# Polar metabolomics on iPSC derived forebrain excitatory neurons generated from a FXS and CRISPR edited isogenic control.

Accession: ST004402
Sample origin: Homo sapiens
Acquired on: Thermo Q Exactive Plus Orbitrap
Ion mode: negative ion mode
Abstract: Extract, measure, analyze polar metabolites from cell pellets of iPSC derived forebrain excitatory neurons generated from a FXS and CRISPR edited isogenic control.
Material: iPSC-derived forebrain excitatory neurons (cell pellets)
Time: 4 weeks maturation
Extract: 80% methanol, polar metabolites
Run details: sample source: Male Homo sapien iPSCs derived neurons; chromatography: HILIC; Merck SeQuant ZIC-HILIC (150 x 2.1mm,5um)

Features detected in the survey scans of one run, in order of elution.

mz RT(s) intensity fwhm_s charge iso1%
178.061 206 1.8e5 121 - -
99.007 206 1.5e5 26 - -
187.073 206 1.4e5 52 - -
179.057 206 1.3e5 75 - -
79.029 206 1.2e5 113 - -
149.035 206 1.1e5 103 - -
180.077 206 1.1e5 101 - -
84.019 206 1.1e5 12 - -
189.041 206 1.0e5 72 - -
123.066 206 9.9e4 42 - -
100.003 206 9.0e4 98 - -
126.019 206 8.7e4 80 - -
195.067 206 8.5e4 42 - -
112.050 206 8.4e4 58 - -
137.054 206 7.5e4 71 - -
188.082 206 7.1e4 38 - -
151.070 206 6.9e4 65 - -
215.105 206 6.8e4 65 - -
139.061 206 6.4e4 49 - -
199.098 206 5.9e4 38 - -
160.087 206 5.5e4 17 - -
174.030 206 5.5e4 14 - -
168.077 206 5.4e4 16 - -
127.014 206 4.9e4 6 - -
199.073 208 2.3e5 72 - -
147.030 208 2.1e5 120 - -
143.035 208 1.9e5 92 - -
115.029 208 1.6e5 77 - -
201.089 208 1.5e5 42 - -
213.078 208 1.3e5 199 - -
193.072 208 1.3e5 197 - -
217.073 208 1.1e5 169 - -
118.004 208 1.1e5 85 - -
197.057 208 1.0e5 62 - -
244.084 208 9.2e4 17 - -
146.046 208 9.1e4 80 - -
214.109 208 9.1e4 80 - -
227.068 208 9.0e4 4 - -
207.088 208 7.9e4 84 - -
217.109 208 7.8e4 6 - -
131.060 208 7.3e4 16 - -
141.030 208 7.3e4 84 - -
153.066 208 6.5e4 23 - -
236.094 208 6.2e4 4 - -
254.105 208 6.1e4 143 - -
175.025 208 5.9e4 23 - -
125.071 208 5.9e4 25 - -
211.062 208 5.8e4 9 - -
182.056 208 5.6e4 16 - -
244.120 208 5.6e4 12 - -
250.085 208 5.5e4 16 - -
252.089 208 5.5e4 4 - -
263.105 208 5.4e4 36 - -
254.116 208 5.3e4 10 - -
190.081 208 5.2e4 35 - -
284.127 208 5.0e4 7 - -
323.138 208 5.0e4 4 - -
283.131 208 4.6e4 4 - -
285.111 208 4.6e4 4 - -
220.101 208 4.5e4 3 - -
233.104 208 4.3e4 6 - -
270.100 208 4.1e4 4 - -
298.106 208 3.8e4 4 - -
224.069 208 3.8e4 4 - -
300.122 208 3.7e4 4 - -
283.095 208 3.7e4 28 - -
267.112 208 3.5e4 4 - -
266.105 208 3.4e4 4 - -
172.957 209 6.1e4 9 - -
144.066 209 4.6e4 9 - -
176.038 211 1.2e5 23 - -
124.990 211 5.2e4 6 - -
106.043 212 8.0e4 12 - -
164.057 212 7.3e4 52 - -
180.041 212 6.6e4 20 - -
168.041 212 6.4e4 12 - -
186.041 212 6.3e4 7 - -
127.075 212 4.3e4 9 - -
255.088 212 4.0e4 9 - -
113.023 212 3.8e4 7 - -
221.068 212 3.4e4 12 - -
217.084 213 6.7e4 17 - -
147.075 213 5.9e4 7 - -
256.084 213 5.3e4 12 - -
175.098 213 4.7e4 22 - -
99.055 213 4.5e4 13 - -
192.041 213 4.3e4 12 - -
235.083 213 3.5e4 6 - -
71.012 215 8.3e4 46 - -
177.041 218 1.5e5 123 - -
115.014 218 1.5e5 61 - -
170.046 218 1.4e5 84 - -
97.003 218 1.3e5 45 - -
84.027 218 1.2e5 38 - -
153.030 218 1.2e5 41 - -
119.035 218 1.2e5 52 - -
123.030 218 1.1e5 62 - -
109.003 218 9.0e4 33 - -
76.987 218 8.8e4 10 - -
96.044 218 8.4e4 56 - -
107.060 218 7.7e4 36 - -
152.082 218 7.6e4 33 - -
163.069 218 7.3e4 17 - -
215.057 218 7.0e4 126 - -
83.032 218 7.0e4 9 - -
206.068 218 7.0e4 19 - -
139.014 218 6.5e4 36 - -
137.071 218 6.5e4 42 - -
144.043 218 6.1e4 9 - -
141.020 218 6.0e4 16 - -
84.044 218 5.9e4 20 - -
151.039 218 5.6e4 12 - -
280.095 218 5.3e4 7 - -
134.059 218 4.6e4 7 - -
181.072 218 4.1e4 6 - -
204.052 218 3.7e4 9 - -
260.115 218 3.6e4 4 - -
228.100 218 3.4e4 4 - -
117.055 219 1.3e5 25 - -
137.046 219 1.1e5 38 - -
212.057 219 1.1e5 166 - -
189.089 219 9.2e4 61 - -
178.072 219 8.5e4 17 - -
164.065 219 8.1e4 13 - -
155.045 219 6.7e4 36 - -
120.032 219 6.1e4 36 - -
188.046 219 4.9e4 16 - -
154.025 219 3.4e4 6 - -
305.127 219 3.4e4 30 - -
238.084 221 7.6e4 7 - -
259.095 221 6.2e4 10 - -
239.068 221 6.0e4 143 - -
211.097 221 5.9e4 54 - -
124.058 221 5.7e4 10 - -
145.015 221 5.5e4 13 - -
169.017 221 5.3e4 6 - -
136.998 221 5.1e4 29 - -
192.077 221 5.1e4 6 - -
211.062 221 4.4e4 6 - -
131.060 222 6.8e4 16 - -
149.071 222 6.4e4 95 - -
186.067 222 5.8e4 36 - -
103.029 222 5.4e4 10 - -
110.071 222 5.3e4 19 - -
124.039 222 5.1e4 20 - -
165.018 222 4.7e4 26 - -
219.052 222 4.3e4 7 - -
163.050 222 4.0e4 13 - -
163.112 224 6.5e4 211 - -
95.979 224 4.8e4 32 - -
144.066 224 4.0e4 6 - -
78.958 225 4.1e4 9 - -
220.101 225 3.8e4 7 - -
167.107 227 4.7e4 20 - -
192.066 227 4.2e4 9 - -
124.059 228 4.3e4 7 - -
113.023 229 4.5e4 19 - -
99.055 229 4.2e4 7 - -
150.055 231 1.6e5 17 - -
127.039 231 5.7e4 30 - -
137.939 231 4.7e4 45 - -
107.031 231 3.8e4 9 - -
248.973 231 3.6e4 13 - -
224.104 232 1.9e5 26 - -
162.959 232 1.2e5 94 - -
185.111 232 9.3e4 325 - -
192.088 232 5.5e4 14 - -
103.998 232 5.1e4 13 - -
119.070 232 5.0e4 12 - -
155.107 232 4.6e4 7 - -
188.046 232 3.9e4 10 - -
85.003 234 3.4e4 12 - -
398.087 234 8.8e4 6 - -
204.052 235 5.4e4 9 - -
93.019 235 5.3e4 36 - -
192.077 235 5.3e4 16 - -
175.098 235 5.1e4 9 - -
175.025 235 5.1e4 9 - -
136.039 235 4.9e4 7 - -
138.055 235 4.3e4 19 - -
125.054 235 4.1e4 7 - -
148.014 235 4.0e4 7 - -
100.998 237 1.3e5 12 - -
176.093 237 8.9e4 6 - -
73.016 237 8.7e4 43 - -
108.044 237 8.6e4 107 - -
109.051 237 8.2e4 7 - -
121.003 237 8.0e4 35 - -
148.070 237 7.7e4 30 - -
176.065 237 7.4e4 30 - -
234.099 237 7.1e4 5 - -
226.084 237 6.9e4 7 - -
168.041 237 6.3e4 35 - -
194.056 237 6.0e4 13 - -
167.107 237 5.7e4 43 - -
110.071 237 5.7e4 14 - -
180.041 237 5.5e4 13 - -
153.066 237 5.4e4 41 - -
224.057 237 5.0e4 45 - -
173.065 237 4.9e4 13 - -
174.086 237 4.6e4 16 - -
163.069 237 4.6e4 19 - -
178.081 237 4.5e4 6 - -
78.958 237 3.4e4 9 - -
258.111 237 3.3e4 4 - -
124.014 238 5.9e4 30 - -
111.008 238 3.5e4 12 - -
155.070 240 8.7e4 13 - -
80.010 240 4.5e4 10 - -
151.039 240 4.5e4 12 - -
111.044 242 5.0e4 16 - -
194.905 242 3.7e4 12 - -
136.990 244 1.6e5 16 - -
165.018 244 5.9e4 29 - -
144.066 244 4.5e4 20 - -
192.066 244 4.1e4 7 - -
147.019 244 3.4e4 6 - -
86.939 244 3.4e4 7 - -
94.037 245 4.5e4 9 - -
147.075 247 4.4e4 9 - -
100.998 248 7.9e4 10 - -
199.098 248 5.7e4 14 - -
257.079 248 4.5e4 30 - -
160.087 248 3.8e4 10 - -
117.020 250 2.5e5 14 - -
182.046 250 1.4e5 212 - -
119.043 250 1.2e5 12 - -
117.045 250 1.2e5 77 - -
187.081 250 1.0e5 13 - -
149.054 250 1.0e5 162 - -
147.055 250 9.9e4 13 - -
174.041 250 9.0e4 12 - -
160.070 250 8.8e4 33 - -
206.046 250 8.4e4 62 - -
206.068 250 8.2e4 9 - -
123.066 250 8.1e4 12 - -
220.084 250 8.1e4 6 - -
215.068 250 8.1e4 17 - -
141.066 250 7.9e4 61 - -
282.111 250 7.7e4 43 - -
178.072 250 7.2e4 61 - -
129.045 250 6.9e4 10 - -
170.071 250 6.7e4 27 - -
192.077 250 6.5e4 29 - -
215.104 250 6.3e4 13 - -
186.041 250 6.3e4 12 - -
217.084 250 6.3e4 38 - -
176.093 250 6.2e4 30 - -
145.059 250 6.1e4 10 - -
152.082 250 5.9e4 7 - -
201.041 250 5.9e4 56 - -
109.051 250 5.7e4 19 - -
93.027 250 5.5e4 10 - -
174.030 250 5.4e4 14 - -
208.062 250 5.3e4 19 - -
141.020 250 5.1e4 9 - -
72.008 250 5.0e4 29 - -
171.030 250 4.8e4 7 - -
124.059 250 4.6e4 14 - -
163.050 250 4.3e4 7 - -
214.092 250 4.3e4 10 - -
103.029 250 4.2e4 13 - -
178.081 250 4.2e4 7 - -
79.956 250 4.2e4 13 - -
192.066 250 4.1e4 14 - -
112.003 250 3.7e4 17 - -
262.095 250 3.5e4 4 - -
158.054 251 1.2e5 168 - -
222.078 251 1.0e5 21 - -
190.061 251 9.2e4 12 - -
120.032 251 5.3e4 9 - -
107.031 251 5.0e4 6 - -
110.071 251 4.7e4 10 - -
125.071 251 4.4e4 14 - -
175.025 251 4.3e4 7 - -
99.055 251 3.6e4 7 - -
228.100 251 3.5e4 7 - -
116.070 253 2.1e5 33 - -
820.571 256 5.2e4 6 - -
194.905 256 3.8e4 16 - -
103.039 257 8.4e4 22 - -
185.154 257 4.4e4 10 - -
228.932 258 9.1e4 61 - -
122.966 258 5.6e4 52 - -
229.092 258 3.8e4 7 - -
207.052 258 3.7e4 7 - -
115.039 260 1.7e5 35 - -
164.001 260 1.0e5 16 - -
180.041 260 6.1e4 22 - -
136.998 260 4.8e4 12 - -
178.081 260 4.3e4 9 - -
93.019 260 4.2e4 20 - -
136.039 260 3.8e4 7 - -
207.088 261 7.8e4 38 - -
168.049 261 7.1e4 106 - -
76.987 261 6.5e4 10 - -
106.036 261 5.8e4 10 - -
99.055 261 4.5e4 7 - -
117.055 261 3.7e4 6 - -
312.011 263 5.3e4 61 - -
72.008 263 5.2e4 19 - -
139.061 263 5.0e4 9 - -
188.046 263 4.8e4 12 - -
127.014 263 4.7e4 35 - -
192.088 263 3.6e4 6 - -
85.039 263 3.6e4 6 - -
117.020 264 2.3e5 7 - -
84.044 264 5.5e4 39 - -
123.038 264 4.2e4 9 - -
194.056 264 4.0e4 9 - -
325.108 264 3.5e4 20 - -
95.974 266 1.3e5 14 - -
221.104 266 6.8e4 25 - -
95.979 266 6.5e4 29 - -
175.025 266 6.2e4 10 - -
121.003 266 5.7e4 23 - -
124.014 266 5.4e4 16 - -
92.013 266 5.0e4 17 - -
131.070 266 4.8e4 9 - -
273.111 266 4.2e4 35 - -
217.109 266 4.2e4 10 - -
245.079 266 3.6e4 6 - -
132.011 267 5.8e4 10 - -
124.039 267 5.2e4 32 - -
117.020 269 1.8e5 7 - -
155.001 269 7.0e4 16 - -
113.023 269 6.3e4 25 - -
155.045 269 6.2e4 53 - -
186.041 269 4.8e4 10 - -
137.939 269 4.5e4 12 - -
256.120 269 4.4e4 19 - -
139.061 269 4.3e4 7 - -
221.067 269 4.2e4 14 - -
170.081 269 4.2e4 6 - -
176.065 269 4.1e4 6 - -
112.970 269 3.8e4 9 - -
269.079 269 3.6e4 16 - -
220.059 270 5.2e4 14 - -
107.060 270 4.7e4 9 - -
120.032 270 4.4e4 17 - -
155.107 270 4.2e4 14 - -
215.105 270 3.6e4 9 - -
429.191 272 3.3e4 23 - -
192.066 273 5.6e4 9 - -
79.956 273 5.5e4 13 - -
265.085 273 4.6e4 4 - -
132.867 273 3.4e4 6 - -
459.197 274 1.1e5 13 - -
262.067 274 1.0e5 20 - -
322.077 274 5.8e4 20 - -
219.101 274 5.7e4 20 - -
240.085 275 2.2e5 20 1 3
281.099 276 1.4e5 26 - -
122.975 276 9.2e4 156 - -
318.029 276 4.6e4 17 - -
146.081 277 1.9e5 19 - -
303.081 277 1.4e5 20 1 14
137.071 277 6.4e4 38 - -
125.071 277 4.8e4 19 - -
99.055 277 4.8e4 13 - -
221.067 277 4.6e4 6 - -
84.044 277 4.4e4 10 - -
154.025 277 4.2e4 6 - -
122.966 277 3.8e4 7 - -
271.131 277 3.6e4 4 - -
218.114 279 8.0e4 6 - -
141.020 279 6.7e4 16 - -
195.067 279 6.7e4 65 - -
126.055 279 5.1e4 45 - -
180.041 279 4.9e4 33 - -
110.071 279 4.7e4 10 - -
188.082 279 4.7e4 22 - -
188.046 279 4.6e4 13 - -
124.059 279 4.2e4 23 - -
163.070 279 4.0e4 17 - -
93.019 279 3.5e4 7 - -
164.890 279 3.3e4 6 - -
197.057 280 7.7e4 74 - -
208.062 280 7.7e4 72 - -
199.081 280 6.0e4 26 - -
129.045 280 5.8e4 9 - -
73.016 280 5.6e4 7 - -
148.070 280 5.4e4 25 - -
290.116 280 4.7e4 9 - -
254.080 280 3.7e4 7 - -
302.060 280 3.4e4 20 - -
292.096 280 3.3e4 4 - -
216.052 282 4.2e4 16 - -
117.020 283 2.0e5 4 - -
243.081 283 1.5e5 19 - -
215.068 283 8.0e4 16 - -
124.014 283 6.9e4 13 - -
160.087 283 5.9e4 7 - -
189.089 283 5.7e4 25 - -
190.081 283 5.0e4 27 - -
204.052 283 4.9e4 14 - -
174.086 283 4.3e4 12 - -
174.049 283 4.1e4 7 - -
260.079 283 3.4e4 4 - -
84.950 284 2.2e5 13 - -
